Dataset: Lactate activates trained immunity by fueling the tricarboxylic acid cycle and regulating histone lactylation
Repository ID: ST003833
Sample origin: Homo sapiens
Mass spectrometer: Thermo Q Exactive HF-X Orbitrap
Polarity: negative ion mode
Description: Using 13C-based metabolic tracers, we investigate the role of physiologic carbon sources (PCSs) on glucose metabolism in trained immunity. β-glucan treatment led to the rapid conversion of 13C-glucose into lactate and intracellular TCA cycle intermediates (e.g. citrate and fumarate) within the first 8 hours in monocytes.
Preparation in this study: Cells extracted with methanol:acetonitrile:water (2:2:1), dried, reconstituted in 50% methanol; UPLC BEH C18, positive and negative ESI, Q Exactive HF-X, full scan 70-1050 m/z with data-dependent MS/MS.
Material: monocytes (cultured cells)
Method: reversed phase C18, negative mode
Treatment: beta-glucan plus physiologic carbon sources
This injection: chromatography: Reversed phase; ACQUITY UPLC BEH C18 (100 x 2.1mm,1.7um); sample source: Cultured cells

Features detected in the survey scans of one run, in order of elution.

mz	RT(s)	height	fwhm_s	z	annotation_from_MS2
323.2592	579	3.5e5	3	1	C20H35O3-
339.2000	580	2.8e5	5	1
524.2776	580	6.5e6	3	1	LPE 22:6, C27H44NO7P [M-H]-
612.3327	581	4.0e6	3	1	LPC 22:6, C30H50NO7P [M+HCOO]-
362.2372	581	5.1e5	3	1
588.3310	582	1.5e6	3	1	LPC 20:4, C28H50NO7P [M+HCOO]-
500.2779	582	9.8e5	3	1
656.3212	582	3.2e5	4	1
564.3312	582	1.1e6	3	1	LPC 18:2, C26H50NO7P [M+HCOO]-
476.2780	582	4.5e5	3	1	C23H44NO7P [M-H]-
621.3058	582	3.4e5	3	1	LPI 20:3, C29H51O12P [M-H]-
112.9857	583	4.1e5	3	-
571.2890	583	3.1e5	3	1	LPI 16:0, C25H49O12P [M-H]-
297.2434	583	1.4e6	3	1
509.2669	584	1.4e7	5	1	C27H42O7P-
112.0517	584	4.7e5	10	1
483.2728	585	7.1e6	4	1	LPG 16:0, C22H45O9P [M-H]-
524.2775	586	2.3e7	4	1	LPE 22:6, C27H44NO7P [M-H]-
612.3324	586	2.0e7	4	1	LPC 22:6, C30H50NO7P [M+HCOO]-
325.2172	586	5.6e5	3	1
461.2673	586	2.9e6	3	1	C23H42O7P-
301.2172	587	6.8e6	3	1	C20H29O2-
500.2780	587	4.5e6	3	1
227.2016	587	4.5e5	3	1
388.2525	587	3.9e5	3	1
112.9857	587	3.4e5	4	-
588.3312	588	6.6e6	3	1	LPC 20:4, C28H50NO7P [M+HCOO]-
476.2781	588	3.8e6	3	1	LPE 18:2, C23H44NO7P [M-H]-
597.3044	588	3.5e5	3	1	LPI 18:1, C27H51O12P [M-H]-
564.3314	589	6.1e6	3	1	LPC 18:2, C26H50NO7P [M+HCOO]-
277.2171	589	3.8e6	3	1
509.2881	590	3.3e6	3	1
323.2592	591	5.3e5	3	1	C20H35O3-
452.2780	592	6.4e5	3	1	LPE 16:0, C21H44NO7P [M-H]-
540.3299	593	1.4e6	3	1
112.0517	593	3.8e5	7	-
526.2932	594	9.1e5	3	1	LPE 22:5, C27H46NO7P [M-H]-
112.9857	594	4.7e5	15	-
253.2171	594	3.5e6	4	1
614.3479	594	8.3e5	3	1	LPC 22:5, C30H52NO7P [M+HCOO]-
368.2807	595	2.6e5	3	-
473.2820	596	4.5e5	3	1	C28H42O4P-
511.2822	596	4.0e5	8	1
437.2670	597	2.5e6	3	1	C21H42O7P-
100.9336	597	5.7e5	4	-
659.5082	597	3.2e6	4	1
81.8096	597	2.6e6	3	-
363.2096	597	8.0e5	3	1
395.2201	597	7.6e5	4	1
367.2439	597	7.5e5	3	1
110.9758	597	3.6e5	4	-
328.2458	597	3.2e5	3	-
535.3026	597	3.1e5	3	1
327.2327	598	3.0e8	4	1	C22H31O2-
81.8098	598	2.9e6	2	-
655.4737	598	2.5e6	3	1	C44H63O4-
283.2430	598	2.1e6	4	1	C21H31-
81.8104	598	9.5e5	4	-
82.0604	598	7.5e5	4	-
478.2932	598	3.9e5	4	-	LPE 18:1, C23H46NO7P [M-H]-
460.2825	598	3.1e5	3	1
452.2778	599	2.9e6	3	1	LPE 16:0, C21H44NO7P [M-H]-
526.2926	599	8.4e5	4	1	LPE 22:5, C27H46NO7P [M-H]-
393.2412	599	2.7e5	4	-
566.3465	599	2.6e5	4	1
614.3474	599	2.8e5	3	-	LPC 22:5, C30H52NO7P [M+HCOO]-
540.3297	600	7.5e6	3	1	LPC 16:0, C24H50NO7P [M+HCOO]-
599.3199	600	5.0e5	3	1	LPI 18:0, C27H53O12P [M-H]-
489.2766	600	3.4e5	3	1
303.2327	602	1.6e8	3	1	C20H31O2-
75.8095	602	1.5e6	3	-
607.4730	602	5.0e5	3	1	C40H63O4-
76.0604	602	3.7e5	3	-
463.2825	602	2.9e6	3	1	C23H44O7P-
635.5087	602	2.1e6	3	1
75.8097	602	1.6e6	3	-
371.2201	602	5.3e5	3	1
75.8102	602	4.9e5	3	-
299.2591	603	1.2e6	3	1	C18H35O3-
100.9336	603	5.4e5	5	-
377.2728	603	3.1e7	4	1
367.2440	603	1.3e6	4	1
325.2383	603	7.9e5	4	1
110.9758	603	7.3e5	4	-
455.2498	603	6.7e5	4	1
407.2566	603	5.9e5	3	1	C20H40O6P-
511.3031	603	5.3e5	3	1	LPG 18:0, C24H49O9P [M-H]-
94.3198	603	3.3e5	4	-
347.2201	603	2.8e5	4	1
279.2327	604	1.4e8	4	1
478.2934	604	3.8e6	3	1	LPE 18:1, C23H46NO7P [M-H]-
611.5090	604	2.1e6	3	1
559.4735	604	5.4e5	3	1
349.2415	604	5.0e5	4	1
469.2654	604	3.0e5	4	1
70.0603	604	2.9e5	4	-
625.5245	604	2.8e5	4	1
390.2682	605	2.8e6	2	1
566.3468	605	2.2e6	3	1	LPC 18:1, C26H52NO7P [M+HCOO]-
112.0517	605	5.7e5	6	1
599.3204	606	4.5e6	3	1	LPI 18:0, C27H53O12P [M-H]-
325.2748	607	3.1e5	3	1	C20H37O3-
112.9857	608	3.8e5	4	-
329.2485	608	3.4e7	4	1	C22H33O2-
511.3035	608	1.8e6	3	1	LPG 18:0, C24H49O9P [M-H]-
421.2722	608	8.3e5	3	1	C21H42O6P-
661.5241	608	4.7e5	7	1
267.2327	608	4.0e5	4	1
82.3136	608	3.5e5	4	-
436.2831	609	1.2e6	3	1	C21H43NO6P-
112.0517	613	4.9e5	7	-
305.2485	614	1.5e7	4	1
89.0244	614	4.1e5	8	-
462.2987	615	1.4e6	3	1	C23H46NO6P [M-H]-
391.2885	616	4.1e6	62	1
293.1757	616	1.1e6	48	1
100.9336	616	3.2e5	6	-
255.2328	616	1.6e7	4	1
774.5482	616	9.3e6	5	1
367.2442	616	1.5e6	4	1
375.2752	616	4.0e5	4	1
587.5076	616	3.8e5	3	1
86.0629	616	3.5e5	5	-
480.3091	617	6.9e5	3	1
112.0517	617	3.6e5	2	-
355.2643	620	3.5e6	3	1
465.2982	621	7.8e5	3	1	C23H46O7P-
367.2441	622	1.6e6	5	1
613.5248	622	1.1e6	4	1
469.2653	622	2.7e5	5	1
281.2483	622	5.4e7	4	1
747.5197	622	9.5e5	5	1	PG 34:1, C40H77O10P [M-H]-
110.9758	622	6.2e5	3	-
327.2540	622	5.8e5	4	1
70.3134	622	5.7e5	4	-
112.9857	622	5.4e5	5	-
331.2642	624	2.3e7	3	1
663.5397	624	8.2e5	2	1	C44H71O4-
112.0517	624	5.2e5	9	-
491.3588	624	3.3e5	104	-
480.3093	625	5.0e6	4	1
568.3627	628	2.2e6	4	1	LPC 18:0, C26H54NO7P [M+HCOO]-
89.0244	628	4.1e5	12	-
112.0517	629	3.9e5	2	-
307.2642	632	2.5e6	5	1
762.5115	632	5.1e5	10	1	PE 38:6, C43H74NO8P [M-H]-
357.2800	635	6.7e5	5	1
112.9857	636	4.7e5	10	-
112.0517	636	4.3e5	9	-
850.5647	637	5.5e5	14	1	PC 38:6, C46H80NO8P [M+HCOO]-
464.3144	639	9.7e5	4	1	C23H47NO6P-
295.2641	639	3.0e5	4	1
112.0517	643	4.1e5	7	-
112.9857	644	4.6e5	2	-
112.9856	647	4.2e5	2	-
333.2799	647	5.6e5	4	1
885.5535	649	4.1e5	10	1	PI 38:4, C47H83O13P [M-H]-
112.0517	650	4.1e5	9	-
112.9857	650	5.1e5	5	-
393.2778	651	4.1e5	3	1
403.3064	651	3.1e5	4	1
110.9758	651	3.0e5	4	-
283.2641	651	6.0e6	4	1
750.5485	652	7.6e5	20	-	C43H78NO7P [M-H]-
112.0517	657	4.6e5	5	-
89.0244	658	4.0e5	7	-
309.2798	658	2.8e6	4	1
751.5518	659	3.3e5	20	1
112.0518	659	3.6e5	5	-
112.0517	666	4.4e5	11	-
792.5590	668	5.3e5	23	1	PE 40:5, C45H80NO8P [M-H]-
791.5462	668	4.4e5	18	-
790.5430	671	9.3e5	18	-	PE 40:6, C45H78NO8P [M-H]-
89.0244	674	3.7e5	9	-
878.5959	679	6.3e5	17	1	PC 40:6, C48H84NO8P [M+HCOO]-
880.6116	679	4.6e5	23	1
112.9857	680	3.9e5	2	-
112.0517	684	4.5e5	7	-
112.9857	686	4.7e5	8	-
564.3449	686	3.4e5	4	1
112.0517	688	4.1e5	4	-
112.9857	690	5.2e5	4	-
377.2729	690	4.2e5	37	1
691.5399	690	4.1e5	25	1
650.5744	690	4.0e5	18	1	C40H76NO5-
112.9857	694	5.6e5	26	-
112.0517	698	4.6e5	5	-
89.0244	698	4.2e5	14	-
766.5431	704	3.6e5	16	-
89.0244	706	3.8e5	3	-
112.0517	709	4.0e5	6	-
337.3111	709	3.5e5	5	1
745.5046	709	2.6e5	9	-	PG 34:2, C40H75O10P [M-H]-
112.0517	712	4.1e5	2	-
112.0517	715	4.0e5	2	-
854.5963	716	4.4e5	19	1	PC 38:4, C46H84NO8P [M+HCOO]-
746.5152	719	5.1e5	12	-
112.9857	720	4.1e5	4	-
112.0517	725	4.3e5	9	-
112.9857	725	4.1e5	17	-
